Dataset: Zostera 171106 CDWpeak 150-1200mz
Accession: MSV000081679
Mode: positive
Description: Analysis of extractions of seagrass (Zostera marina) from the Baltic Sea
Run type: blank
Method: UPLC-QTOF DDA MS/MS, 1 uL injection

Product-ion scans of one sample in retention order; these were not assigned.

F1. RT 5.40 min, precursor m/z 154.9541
153.067; 9999

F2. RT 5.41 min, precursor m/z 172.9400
158.003; 9999 | 157.995; 2914 | 159.120; 1720 | 158.961; 1194 |
159.110; 788 | 157.107; 741 | 154.970; 525

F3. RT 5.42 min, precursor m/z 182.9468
163.037; 9999 | 165.990; 7961 | 168.135; 6946 | 170.963; 6610 |
176.920; 5423 | 159.973; 4404

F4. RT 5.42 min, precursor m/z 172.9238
158.003; 9999 | 159.012; 284 | 159.118; 284 | 166.947; 284 |
157.893; 272 | 158.967; 260 | 153.976; 249 | 158.953; 249

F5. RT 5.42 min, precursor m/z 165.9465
155.973; 9999

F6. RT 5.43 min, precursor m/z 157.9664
155.160; 9999

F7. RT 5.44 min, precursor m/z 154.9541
154.991; 9999 | 154.052; 2208 | 155.086; 1376 | 155.133; 1230 |
154.153; 941 | 154.127; 796 | 155.068; 781 | 154.117; 760 |
155.110; 746 | 155.061; 740 | 154.081; 726 | 155.104; 702 |
153.997; 688 | 154.087; 652

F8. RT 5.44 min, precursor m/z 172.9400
158.002; 9999 | 155.102; 492 | 155.973; 441 | 158.094; 407 |
159.022; 390 | 160.085; 356 | 170.858; 323

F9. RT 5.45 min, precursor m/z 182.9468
165.926; 9999 | 165.972; 4183 | 178.032; 3063 | 163.077; 2858 |
156.091; 2653

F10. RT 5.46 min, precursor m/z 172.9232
158.004; 9999 | 159.102; 687 | 159.012; 611 | 157.094; 420 |
155.069; 382 | 158.063; 382

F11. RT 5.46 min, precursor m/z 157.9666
158.097; 9999 | 158.003; 3427 | 158.153; 852 | 157.091; 608 |
157.105; 420 | 156.990; 156 | 157.082; 143 | 157.068; 121 |
157.027; 109 | 157.141; 106 | 157.060; 71 | 157.050; 70 |
158.058; 70

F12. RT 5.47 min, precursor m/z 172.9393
158.003; 9999 | 156.992; 489 | 155.085; 435 | 159.075; 398 |
160.102; 380

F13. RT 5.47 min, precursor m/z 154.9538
154.989; 9999 | 154.164; 1588 | 153.992; 1197 | 154.964; 1003 |
155.086; 975 | 154.043; 807 | 155.068; 807 | 155.111; 668 |
155.157; 585 | 154.090; 557 | 155.046; 557 | 155.101; 557 |
155.139; 557 | 154.005; 529 | 155.009; 529 | 155.121; 529 |
155.054; 501

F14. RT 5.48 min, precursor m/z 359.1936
340.952; 9999 | 321.113; 9012 | 250.005; 8019 | 220.991; 7908 |
275.846; 6847 | 319.098; 5163 | 320.894; 4614 | 199.178; 4506 |
240.239; 4299 | 166.125; 4284 | 279.004; 4176 | 282.308; 4176 |
191.970; 4065 | 215.173; 4065

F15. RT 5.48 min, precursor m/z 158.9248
158.096; 9999 | 158.004; 3962 | 158.157; 1322 | 159.096; 988 |
159.105; 878 | 158.149; 817 | 159.006; 507 | 158.956; 417 |
159.082; 397 | 159.120; 344 | 158.062; 259 | 158.988; 135 |
158.035; 124 | 159.071; 113

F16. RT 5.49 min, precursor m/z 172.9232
158.003; 9999 | 160.961; 1312 | 155.081; 783 | 158.097; 783 |
154.037; 677 | 159.007; 571 | 154.964; 486 | 156.965; 465 |
157.095; 444 | 157.033; 423 | 169.127; 423 | 150.036; 402

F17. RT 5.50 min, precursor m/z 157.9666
154.836; 9999

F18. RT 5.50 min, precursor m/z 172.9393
158.004; 9999 | 157.997; 2206 | 159.109; 661 | 157.099; 608 |
158.962; 582 | 158.098; 555

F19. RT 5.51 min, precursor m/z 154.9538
152.124; 9999 | 154.956; 7532

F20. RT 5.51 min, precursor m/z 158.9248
155.109; 9999

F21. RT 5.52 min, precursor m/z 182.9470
165.061; 9999 | 158.967; 8976 | 155.087; 6732 | 153.012; 6530

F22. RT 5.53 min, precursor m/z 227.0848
186.959; 9999 | 187.961; 4247 | 184.984; 4012 | 186.980; 3455 |
189.970; 3429 | 189.934; 3395 | 188.043; 2691 | 184.995; 2214 |
185.989; 1741 | 166.961; 1726 | 188.019; 1398 | 185.963; 1345 |
198.929; 1345 | 189.943; 1319 | 184.960; 1246 | 156.984; 1161 |
187.093; 1134 | 198.056; 1134 | 151.152; 1081 | 179.958; 976 |
179.987; 976 | 227.082; 965

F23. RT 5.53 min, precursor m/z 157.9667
158.096; 9999 | 158.002; 3366 | 158.151; 1865 | 158.119; 324 |
157.082; 238 | 157.054; 177 | 157.103; 168 | 157.097; 141 |
156.991; 90 | 158.037; 87 | 158.071; 83 | 157.172; 75

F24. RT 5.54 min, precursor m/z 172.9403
158.003; 9999 | 158.095; 814 | 154.994; 675 | 158.148; 415 |
156.117; 346 | 158.958; 346

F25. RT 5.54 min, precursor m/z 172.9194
158.002; 9999 | 154.028; 635 | 169.066; 487 | 159.002; 466

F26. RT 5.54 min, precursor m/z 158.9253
155.007; 9999 | 156.168; 8334

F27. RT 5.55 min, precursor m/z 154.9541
154.992; 9999 | 155.088; 2193 | 154.066; 1780 | 154.002; 1723 |
155.147; 1229 | 155.158; 1018 | 155.102; 966 | 153.963; 757 |
154.098; 601 | 155.068; 548 | 155.126; 548 | 154.076; 496 |
155.116; 496 | 154.153; 470

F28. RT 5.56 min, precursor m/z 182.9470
152.068; 9999 | 152.191; 7169 | 176.991; 6084 | 152.937; 5650

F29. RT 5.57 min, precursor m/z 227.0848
186.956; 9999 | 208.176; 2306 | 166.983; 1804 | 166.958; 1665 |
184.956; 1272 | 185.992; 1203 | 189.966; 1188 | 179.999; 1183 |
186.985; 1026 | 184.987; 961 | 185.043; 942 | 189.988; 922 |
175.149; 883 | 187.966; 882 | 175.141; 822 | 188.025; 822 |
188.963; 822 | 189.976; 822 | 178.986; 802 | 187.974; 765 |
209.117; 742 | 174.108; 682

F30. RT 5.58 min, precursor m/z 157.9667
149.990; 9999
